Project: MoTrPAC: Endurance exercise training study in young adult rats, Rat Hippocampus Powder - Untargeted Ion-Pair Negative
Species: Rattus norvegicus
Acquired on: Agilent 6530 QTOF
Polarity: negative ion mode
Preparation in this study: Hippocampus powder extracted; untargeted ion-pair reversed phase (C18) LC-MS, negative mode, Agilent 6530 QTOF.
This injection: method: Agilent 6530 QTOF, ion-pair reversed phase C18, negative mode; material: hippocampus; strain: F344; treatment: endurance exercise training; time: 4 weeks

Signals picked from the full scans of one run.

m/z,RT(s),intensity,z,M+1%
797.046,404,6.1e3,1,21
819.027,404,4.6e3,1,22
343.021,405,4.4e4,1,8
537.016,405,3.6e4,1,10
709.030,405,1.9e4,1,16
731.012,405,1.0e4,1,17
365.003,405,8.8e3,1,9
1091.005,405,6.1e3,1,71
897.009,405,5.0e3,1,23
918.992,405,4.6e3,1,21
724.997,405,4.4e3,1,21
171.007,406,1.9e4,1,7
903.025,406,1.5e4,1,17
515.035,406,8.3e3,-,-
1097.020,406,6.6e3,1,36
558.999,406,5.8e3,-,-
828.988,406,4.9e3,-,-
925.008,406,4.8e3,1,32
1112.988,406,4.8e3,1,26
1022.984,406,4.6e3,-,-
866.079,409,1.0e4,-,-
844.096,409,7.6e3,1,67
478.090,410,1.0e5,1,20
500.071,410,3.3e4,1,19
672.084,410,2.5e4,1,32
1001.148,410,1.2e4,1,47
270.931,410,6.6e3,-,-
598.047,410,6.2e3,-,-
995.131,410,4.9e3,1,43
694.066,410,4.6e3,-,-
1017.115,410,4.6e3,-,-
1173.162,410,4.5e3,1,112
807.154,411,5.1e4,1,29
829.136,411,1.3e4,1,31
1136.219,411,1.1e4,1,45
823.120,411,8.9e3,1,30
566.106,411,7.4e3,1,19
1158.199,411,5.5e3,1,42
1152.188,411,5.4e3,-,-
927.113,411,5.3e3,1,39
657.124,412,1.3e4,1,33
980.172,412,1.2e4,1,48
1062.184,412,6.0e3,1,43
986.188,412,4.5e3,1,38
755.103,412,4.3e3,1,26
306.077,413,4.8e5,1,13
613.160,413,2.5e5,1,25
635.142,413,2.1e5,1,27
964.207,413,2.4e4,1,44
958.191,413,1.8e4,1,46
651.109,413,1.5e4,1,32
733.119,413,1.2e4,1,31
942.225,413,8.9e3,1,42
272.090,413,8.3e3,-,-
669.080,413,7.8e3,1,44
976.163,414,8.8e3,1,54
498.103,414,5.2e3,-,-
998.145,414,5.1e3,1,52
404.051,414,4.8e3,-,-
328.058,415,1.5e4,1,14
473.102,415,9.1e3,1,28
1076.199,415,7.0e3,1,53
166.018,415,4.9e3,-,-
769.116,416,1.3e4,1,31
418.069,416,1.1e4,1,21
763.100,416,9.7e3,1,30
607.133,416,6.8e3,1,22
747.133,416,4.5e3,1,39
426.035,416,4.3e3,-,-
440.052,417,1.8e4,1,18
881.109,417,8.0e3,1,31
867.094,417,5.0e3,1,31
897.073,417,4.8e3,1,22
536.096,418,5.6e3,-,-
574.027,418,5.0e3,1,26
686.019,418,4.8e3,-,-
796.075,429,8.4e3,-,-
906.135,429,7.2e3,1,34
969.184,429,5.1e3,1,46
774.094,430,3.8e4,1,23
892.119,430,1.2e4,1,34
834.114,431,8.9e3,1,29
745.107,431,7.1e3,-,-
662.102,432,3.6e5,1,27
540.054,432,2.2e5,1,19
993.657,432,6.4e4,2,75
760.078,432,4.1e4,1,25
932.633,432,5.8e3,2,78
963.157,432,5.5e3,1,38
1004.648,433,1.2e4,2,81
725.097,433,8.2e3,1,32
744.104,434,2.3e4,-,-
684.083,434,2.0e4,1,28
762.027,434,8.3e3,1,36
562.035,435,7.5e3,1,24
644.039,435,6.6e3,1,34
782.060,435,6.5e3,-,-
922.130,436,9.5e3,1,35
747.081,436,5.3e3,1,28
985.153,437,2.6e4,1,40
1007.135,438,1.4e4,1,46
146.966,439,9.7e3,-,-
645.097,440,9.9e3,1,26
582.075,441,6.8e3,1,27
378.098,462,7.6e3,-,-
704.120,462,4.4e3,1,30
638.127,463,9.4e3,1,27
325.015,463,6.0e3,-,-
585.045,465,5.4e3,-,-
259.023,466,5.5e3,-,-
519.052,467,1.1e4,1,17
605.040,471,5.0e3,1,23
493.027,472,1.9e4,1,16
583.058,472,1.9e4,1,15
515.008,472,6.3e3,-,-
929.076,472,5.9e3,1,28
951.058,472,4.6e3,1,24
839.043,473,6.6e3,1,30
861.024,473,5.0e3,1,32
345.011,473,4.7e3,1,18
647.065,474,1.6e5,1,21
669.047,474,2.5e4,1,23
971.100,474,2.1e4,1,41
993.082,474,2.0e4,1,40
323.029,474,1.5e4,1,12
1015.064,474,1.2e4,1,40
408.006,474,5.4e3,-,-
982.991,475,8.6e3,1,25
754.024,475,4.7e3,1,30
422.956,475,4.4e3,-,-
747.090,483,2.2e4,1,26
1110.148,483,1.9e4,1,50
1117.119,483,1.4e4,-,-
1096.140,483,1.3e4,1,34
347.040,483,9.0e3,-,-
1059.148,483,8.2e3,-,-
1102.109,483,7.3e3,-,-
727.114,483,7.0e3,-,-
1075.160,483,5.7e3,-,-
1132.129,484,1.1e4,1,44
817.058,485,4.5e3,1,34
982.992,487,3.3e5,1,21
980.017,487,3.1e5,1,22
1051.945,487,1.5e4,-,-
955.972,487,8.0e3,-,-
1037.934,487,5.7e3,1,41
146.966,496,7.8e3,-,-
431.033,509,1.1e4,-,-
800.078,509,8.7e3,1,27
1169.120,509,4.8e3,-,-
1064.168,510,1.7e4,-,-
428.059,510,1.5e4,1,19
1055.199,511,6.4e3,-,-
409.052,511,4.7e3,1,22
693.119,512,1.7e6,1,26
1040.183,512,7.8e5,1,42
445.981,512,2.1e4,1,23
59.959,512,8.8e3,-,-
59.908,512,4.7e3,-,-
565.167,513,3.1e4,1,26
708.137,513,8.5e3,-,-
346.056,514,1.2e5,1,13
587.148,514,5.0e3,1,25
1062.164,515,1.4e5,1,39
715.101,515,7.6e4,1,27
1062.666,515,8.2e3,1,21
1073.155,515,6.3e3,2,66
791.087,515,5.0e3,1,32
1084.146,516,3.7e4,1,43
737.083,517,7.1e3,-,-
800.078,518,9.2e3,-,-
1169.123,518,5.6e3,1,54
510.061,518,4.9e3,1,19
146.966,522,7.2e3,-,-
506.157,539,9.2e3,1,26
980.188,539,8.6e3,1,49
306.077,539,5.4e3,-,-
633.127,540,7.5e4,1,26
655.109,540,1.4e4,1,28
958.207,540,1.4e4,1,52
940.198,540,7.8e3,1,44
649.095,540,5.8e3,-,-
711.070,541,6.4e3,1,40
611.146,543,1.1e6,1,28
652.171,543,4.6e3,1,41
554.124,547,7.1e3,1,26
485.102,549,7.4e3,1,20
1038.021,550,4.4e3,1,24
146.966,551,6.3e3,-,-
822.180,553,7.1e3,1,44
536.068,554,7.2e3,1,28
844.161,554,5.1e3,1,34
846.157,557,7.4e3,1,34
824.176,557,4.7e3,1,25
613.140,558,1.3e5,1,26
698.117,558,1.4e4,1,26
635.122,558,7.9e3,1,25
604.070,560,9.3e4,1,19
626.052,560,8.5e3,1,25
1179.194,560,5.8e3,1,54
